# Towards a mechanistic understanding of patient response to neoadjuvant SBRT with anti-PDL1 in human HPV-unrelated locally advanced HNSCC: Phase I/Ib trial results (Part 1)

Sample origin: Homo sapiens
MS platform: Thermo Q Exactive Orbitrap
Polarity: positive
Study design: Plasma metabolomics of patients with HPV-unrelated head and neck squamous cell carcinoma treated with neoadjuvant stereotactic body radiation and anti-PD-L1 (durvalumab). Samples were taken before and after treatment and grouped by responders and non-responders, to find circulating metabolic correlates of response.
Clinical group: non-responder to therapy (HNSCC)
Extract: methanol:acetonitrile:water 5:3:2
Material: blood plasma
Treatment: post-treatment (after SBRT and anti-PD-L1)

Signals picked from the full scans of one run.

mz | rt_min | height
838.838 | 0.61 | 1.5e6
802.798 | 0.61 | 1.4e6
274.873 | 0.61 | 1.3e6
124.923 | 0.61 | 1.3e6
922.799 | 0.61 | 1.2e6
870.785 | 0.61 | 1.1e6
189.160 | 0.61 | 1.0e6
906.825 | 0.61 | 8.6e5
175.119 | 0.61 | 8.3e5
132.003 | 0.61 | 8.2e5
938.773 | 0.61 | 7.5e5
108.949 | 0.61 | 6.9e5
760.818 | 0.61 | 6.5e5
478.835 | 0.61 | 6.2e5
200.041 | 0.61 | 6.1e5
410.848 | 0.61 | 5.6e5
752.830 | 0.61 | 5.6e5
828.805 | 0.61 | 5.4e5
684.843 | 0.61 | 5.2e5
682.797 | 0.61 | 5.2e5
710.850 | 0.61 | 4.9e5
750.785 | 0.61 | 4.9e5
794.811 | 0.61 | 4.9e5
614.810 | 0.61 | 4.8e5
726.824 | 0.61 | 4.7e5
974.813 | 0.61 | 4.6e5
286.951 | 0.61 | 4.5e5
170.092 | 0.61 | 4.5e5
818.772 | 0.61 | 4.4e5
820.818 | 0.61 | 4.4e5
396.872 | 0.61 | 4.3e5
692.831 | 0.61 | 4.3e5
546.823 | 0.61 | 4.2e5
862.798 | 0.61 | 4.1e5
185.042 | 0.61 | 4.0e5
886.759 | 0.61 | 3.9e5
676.856 | 0.61 | 3.9e5
836.792 | 0.61 | 3.8e5
896.793 | 0.61 | 3.5e5
768.804 | 0.61 | 3.5e5
700.817 | 0.61 | 3.3e5
276.871 | 0.61 | 3.1e5
658.836 | 0.61 | 3.0e5
559.131 | 0.61 | 2.9e5
930.785 | 0.61 | 2.9e5
530.977 | 0.62 | 4.1e5
105.043 | 0.62 | 2.9e5
84.912 | 0.62 | 2.7e5
327.015 | 0.63 | 1.2e6
269.993 | 0.63 | 1.0e6
255.978 | 0.63 | 8.9e5
342.989 | 0.63 | 7.4e5
285.967 | 0.63 | 6.3e5
395.002 | 0.63 | 5.3e5
420.885 | 0.63 | 5.1e5
436.859 | 0.63 | 5.0e5
271.952 | 0.63 | 4.3e5
462.990 | 0.63 | 4.2e5
150.977 | 0.63 | 4.1e5
488.872 | 0.63 | 4.1e5
556.859 | 0.63 | 3.2e5
410.976 | 0.63 | 3.0e5
285.988 | 0.63 | 2.9e5
104.107 | 0.63 | 3.9e7
184.094 | 0.63 | 8.8e6
219.026 | 0.63 | 7.7e6
134.019 | 0.63 | 2.8e6
216.923 | 0.63 | 2.8e6
200.068 | 0.63 | 2.6e6
207.014 | 0.63 | 2.2e6
232.897 | 0.63 | 1.7e6
150.014 | 0.63 | 1.2e6
120.004 | 0.63 | 1.2e6
241.008 | 0.63 | 1.2e6
98.058 | 0.63 | 8.0e5
125.021 | 0.63 | 7.8e5
234.894 | 0.63 | 6.8e5
221.042 | 0.63 | 6.2e5
352.897 | 0.63 | 5.2e5
248.870 | 0.63 | 4.9e5
280.092 | 0.63 | 4.4e5
368.871 | 0.63 | 4.0e5
287.014 | 0.63 | 3.9e5
233.001 | 0.63 | 3.9e5
180.003 | 0.63 | 3.7e5
145.049 | 0.63 | 3.0e5
162.112 | 0.64 | 9.2e7
114.067 | 0.64 | 6.0e7
203.052 | 0.64 | 4.1e7
90.056 | 0.64 | 1.5e7
130.050 | 0.64 | 1.3e7
147.076 | 0.64 | 1.2e7
191.040 | 0.64 | 8.3e6
169.058 | 0.64 | 7.5e6
76.077 | 0.64 | 7.0e6
136.048 | 0.64 | 5.1e6
225.034 | 0.64 | 5.0e6
205.068 | 0.64 | 4.8e6
383.116 | 0.64 | 3.5e6
148.060 | 0.64 | 3.4e6
120.066 | 0.64 | 2.8e6
76.040 | 0.64 | 1.7e6
96.922 | 0.64 | 1.6e6
169.986 | 0.64 | 1.5e6
151.048 | 0.64 | 1.5e6
148.004 | 0.64 | 1.5e6
164.029 | 0.64 | 1.4e6
244.079 | 0.64 | 1.4e6
176.103 | 0.64 | 1.4e6
198.085 | 0.64 | 1.3e6
152.022 | 0.64 | 1.1e6
271.040 | 0.64 | 1.1e6
102.055 | 0.64 | 9.2e5
192.024 | 0.64 | 9.1e5
106.050 | 0.64 | 9.0e5
104.993 | 0.64 | 8.9e5
165.013 | 0.64 | 8.6e5
152.032 | 0.64 | 8.6e5
112.896 | 0.64 | 8.6e5
220.067 | 0.64 | 7.6e5
177.025 | 0.64 | 6.3e5
115.064 | 0.64 | 6.3e5
155.043 | 0.64 | 5.9e5
133.061 | 0.64 | 5.7e5
214.006 | 0.64 | 5.2e5
185.960 | 0.64 | 5.0e5
185.032 | 0.64 | 4.5e5
151.039 | 0.64 | 4.0e5
163.110 | 0.64 | 3.6e5
265.023 | 0.64 | 3.2e5
298.052 | 0.64 | 3.0e5
359.091 | 0.64 | 2.7e5
132.077 | 0.64 | 3.2e7
140.068 | 0.64 | 2.6e7
129.066 | 0.64 | 2.4e7
74.061 | 0.64 | 8.0e6
156.042 | 0.64 | 6.2e6
94.066 | 0.64 | 2.7e6
74.097 | 0.64 | 1.8e6
122.027 | 0.64 | 1.1e6
365.105 | 0.64 | 1.0e6
261.011 | 0.64 | 8.5e5
146.081 | 0.64 | 7.1e5
248.999 | 0.64 | 6.0e5
154.059 | 0.64 | 5.5e5
98.919 | 0.64 | 4.8e5
206.894 | 0.64 | 4.7e5
198.862 | 0.64 | 4.2e5
157.061 | 0.64 | 3.6e5
196.865 | 0.64 | 3.6e5
170.042 | 0.64 | 3.4e5
116.071 | 0.65 | 1.3e8
70.066 | 0.65 | 7.5e6
166.084 | 0.65 | 6.4e6
138.055 | 0.65 | 5.2e6
83.022 | 0.65 | 3.4e6
146.118 | 0.65 | 3.1e6
160.034 | 0.65 | 2.3e6
138.053 | 0.65 | 2.2e6
102.067 | 0.65 | 1.3e6
121.072 | 0.65 | 6.6e5
117.068 | 0.65 | 5.5e5
179.048 | 0.65 | 4.0e5
176.008 | 0.65 | 3.7e5
118.086 | 0.65 | 9.0e7
204.123 | 0.65 | 6.0e7
144.102 | 0.65 | 3.3e7
72.082 | 0.65 | 2.3e7
182.081 | 0.65 | 1.6e7
160.133 | 0.65 | 1.5e7
169.036 | 0.65 | 1.0e7
130.086 | 0.65 | 8.0e6
150.058 | 0.65 | 6.6e6
165.055 | 0.65 | 4.4e6
136.076 | 0.65 | 4.0e6
212.999 | 0.65 | 2.6e6
133.032 | 0.65 | 2.6e6
231.084 | 0.65 | 2.5e6
119.016 | 0.65 | 2.3e6
102.128 | 0.65 | 2.2e6
148.097 | 0.65 | 1.5e6
270.958 | 0.65 | 1.5e6
187.058 | 0.65 | 1.4e6
123.044 | 0.65 | 1.3e6
186.112 | 0.65 | 1.2e6
175.108 | 0.65 | 1.1e6
226.045 | 0.65 | 9.9e5
248.976 | 0.65 | 9.1e5
267.058 | 0.65 | 8.8e5
142.086 | 0.65 | 8.7e5
229.118 | 0.65 | 8.6e5
110.060 | 0.65 | 7.2e5
286.932 | 0.65 | 6.4e5
192.069 | 0.65 | 6.1e5
172.133 | 0.65 | 6.1e5
119.049 | 0.65 | 6.0e5
189.073 | 0.65 | 5.8e5
188.128 | 0.65 | 5.7e5
139.050 | 0.65 | 5.6e5
84.081 | 0.65 | 5.5e5
163.053 | 0.65 | 5.0e5
221.064 | 0.65 | 4.9e5
85.029 | 0.65 | 4.8e5
247.042 | 0.65 | 4.6e5
234.981 | 0.65 | 4.5e5
197.090 | 0.65 | 4.1e5
189.123 | 0.65 | 4.1e5
176.128 | 0.65 | 3.6e5
259.005 | 0.65 | 3.3e5
193.097 | 0.65 | 3.3e5
88.113 | 0.65 | 3.2e5
394.073 | 0.65 | 3.2e5
170.117 | 0.65 | 3.0e5
261.058 | 0.65 | 2.8e5
229.155 | 0.66 | 2.6e6
218.139 | 0.66 | 2.3e6
158.118 | 0.66 | 1.6e6
241.154 | 0.66 | 4.6e5
272.955 | 0.66 | 4.2e5
172.977 | 0.66 | 4.0e5
112.040 | 0.66 | 4.0e5
348.070 | 0.66 | 3.8e5
194.118 | 0.66 | 3.4e5
152.071 | 0.66 | 2.8e5
132.102 | 0.66 | 4.9e7
86.097 | 0.66 | 1.8e7
135.003 | 0.66 | 4.2e6
176.066 | 0.66 | 9.7e5
173.078 | 0.66 | 7.5e5
232.154 | 0.66 | 5.2e5
137.046 | 0.66 | 4.2e5
124.039 | 0.66 | 3.4e5
132.987 | 0.66 | 3.2e5
261.131 | 0.66 | 2.9e5
166.086 | 0.67 | 6.0e6
120.081 | 0.67 | 3.7e6
80.949 | 0.67 | 3.5e6
239.064 | 0.67 | 1.9e6
205.097 | 0.67 | 1.0e6
167.013 | 0.67 | 9.6e5
188.071 | 0.67 | 9.5e5
217.104 | 0.67 | 6.5e5
178.009 | 0.67 | 6.1e5
261.046 | 0.67 | 5.5e5
153.066 | 0.67 | 5.2e5
88.040 | 0.67 | 4.9e5
189.087 | 0.67 | 4.4e5
241.104 | 0.67 | 4.0e5
138.906 | 0.67 | 3.9e5
162.058 | 0.67 | 2.9e5
257.074 | 0.67 | 2.8e5
217.082 | 0.67 | 3.3e6
126.022 | 0.67 | 1.4e6
84.045 | 0.67 | 8.6e5
96.045 | 0.67 | 8.5e5
241.031 | 0.67 | 7.7e5
134.045 | 0.67 | 7.3e5
222.888 | 0.67 | 3.1e5
164.930 | 0.68 | 2.2e6
323.011 | 0.68 | 1.0e6
180.904 | 0.68 | 8.5e5
88.076 | 0.68 | 5.6e5
310.976 | 0.68 | 4.2e5
101.071 | 0.68 | 3.7e5
198.097 | 0.68 | 3.3e5
142.948 | 0.69 | 5.2e6
262.907 | 0.69 | 1.0e6
158.922 | 0.69 | 1.0e6
177.087 | 0.69 | 3.5e5
278.881 | 0.69 | 3.5e5
83.061 | 0.69 | 1.4e7
79.022 | 0.69 | 2.2e6
240.925 | 0.69 | 4.9e5
120.966 | 0.70 | 2.9e5
191.102 | 0.70 | 3.1e5
205.118 | 0.71 | 5.2e5
98.985 | 0.71 | 1.5e7
140.011 | 0.71 | 3.3e6
249.108 | 0.71 | 2.5e6
235.092 | 0.71 | 1.9e6
131.010 | 0.71 | 5.5e5
148.043 | 0.73 | 8.6e5
123.056 | 0.75 | 8.1e5
146.027 | 0.75 | 6.4e5
177.102 | 0.75 | 5.6e5
223.064 | 0.78 | 1.2e6
371.101 | 0.78 | 8.5e5
297.082 | 0.78 | 4.5e5
166.053 | 0.81 | 3.9e5
169.097 | 0.83 | 3.3e5
182.081 | 0.83 | 1.3e6
381.986 | 0.83 | 4.0e5
165.055 | 0.83 | 3.3e5
315.080 | 0.84 | 3.8e5
215.016 | 0.85 | 1.5e6
132.102 | 0.86 | 6.7e6
86.097 | 0.86 | 2.5e6
210.061 | 0.86 | 8.6e5
193.034 | 0.86 | 3.1e5
167.013 | 1.00 | 7.1e5
90.527 | 1.00 | 6.8e5
125.986 | 1.00 | 4.7e5
151.035 | 1.00 | 3.2e5
182.985 | 1.00 | 2.9e5
143.040 | 1.00 | 2.7e5
128.071 | 1.00 | 6.0e5
111.044 | 1.00 | 4.4e5
127.039 | 1.01 | 2.3e6
145.050 | 1.01 | 1.3e6
110.060 | 1.01 | 1.3e6
130.086 | 1.01 | 9.7e5
129.055 | 1.01 | 9.5e5
154.086 | 1.01 | 5.8e5
115.039 | 1.01 | 3.7e5
99.045 | 1.01 | 2.7e5
143.034 | 1.02 | 1.0e6
84.045 | 1.02 | 8.5e5
112.076 | 1.02 | 3.2e5
96.045 | 1.02 | 4.4e5
126.055 | 1.03 | 7.9e5
124.040 | 1.03 | 5.0e5
113.071 | 1.03 | 3.7e5
86.061 | 1.03 | 3.0e5
158.003 | 1.08 | 3.5e5
149.023 | 1.08 | 3.2e5
152.071 | 1.14 | 4.8e5
345.129 | 1.14 | 3.3e5
167.090 | 1.14 | 3.0e5
166.086 | 1.19 | 2.8e6
120.081 | 1.19 | 1.4e6
99.532 | 1.29 | 3.8e5
136.062 | 1.34 | 1.2e6
100.076 | 1.35 | 1.1e6
143.997 | 1.35 | 3.6e5
158.961 | 1.56 | 4.1e5
199.069 | 1.56 | 9.6e5
104.107 | 1.63 | 1.5e6
288.004 | 1.63 | 3.8e5
381.986 | 1.66 | 3.4e5
194.117 | 1.66 | 3.3e5
177.087 | 1.69 | 1.9e7
188.075 | 1.69 | 4.2e5
159.076 | 1.71 | 1.9e6
195.123 | 1.71 | 7.1e5
185.128 | 1.71 | 6.7e5
159.092 | 1.72 | 5.8e5
205.097 | 1.73 | 2.6e7
188.070 | 1.73 | 2.3e7
181.072 | 1.73 | 2.9e6
152.071 | 1.73 | 1.5e6
146.060 | 1.73 | 7.0e5
239.149 | 1.73 | 4.9e5
290.159 | 1.73 | 4.6e5
261.144 | 1.73 | 4.5e5
132.081 | 1.73 | 3.8e5
118.065 | 1.73 | 3.0e5
144.081 | 1.73 | 2.8e5
187.071 | 1.73 | 5.8e6
129.066 | 1.73 | 8.0e5
203.620 | 1.73 | 6.8e5
232.027 | 1.73 | 5.7e5
94.046 | 1.73 | 5.7e5
118.050 | 1.73 | 5.2e5
110.020 | 1.73 | 5.0e5
300.201 | 1.73 | 3.8e5
293.097 | 1.74 | 3.3e7
235.092 | 1.74 | 4.9e6
315.079 | 1.74 | 4.8e6
346.009 | 1.74 | 3.7e6
130.050 | 1.74 | 1.4e6
119.082 | 1.74 | 1.4e6
371.020 | 1.74 | 8.6e5
160.060 | 1.74 | 7.9e5
554.176 | 1.74 | 4.8e5
628.194 | 1.74 | 4.0e5
189.087 | 1.74 | 3.9e5
134.045 | 1.74 | 3.9e5
131.082 | 1.74 | 3.7e5
132.066 | 1.74 | 3.4e5
158.118 | 1.74 | 3.0e5
389.111 | 1.74 | 2.8e5
247.144 | 1.74 | 6.6e6
113.060 | 1.74 | 7.5e5
246.170 | 1.74 | 6.7e5
344.228 | 1.74 | 6.3e5
111.040 | 1.74 | 4.9e5
151.096 | 1.74 | 3.4e5
154.990 | 1.74 | 3.4e5
300.159 | 1.74 | 3.4e5
102.034 | 1.75 | 1.4e6
102.055 | 1.75 | 1.2e6
227.175 | 1.75 | 9.3e5
388.254 | 1.75 | 4.1e5
114.092 | 1.76 | 6.0e5
160.133 | 1.76 | 3.8e5
265.118 | 1.77 | 2.9e6
195.088 | 1.77 | 9.9e5
340.259 | 1.78 | 2.9e5
241.203 | 1.78 | 2.7e5
180.066 | 1.79 | 8.4e5
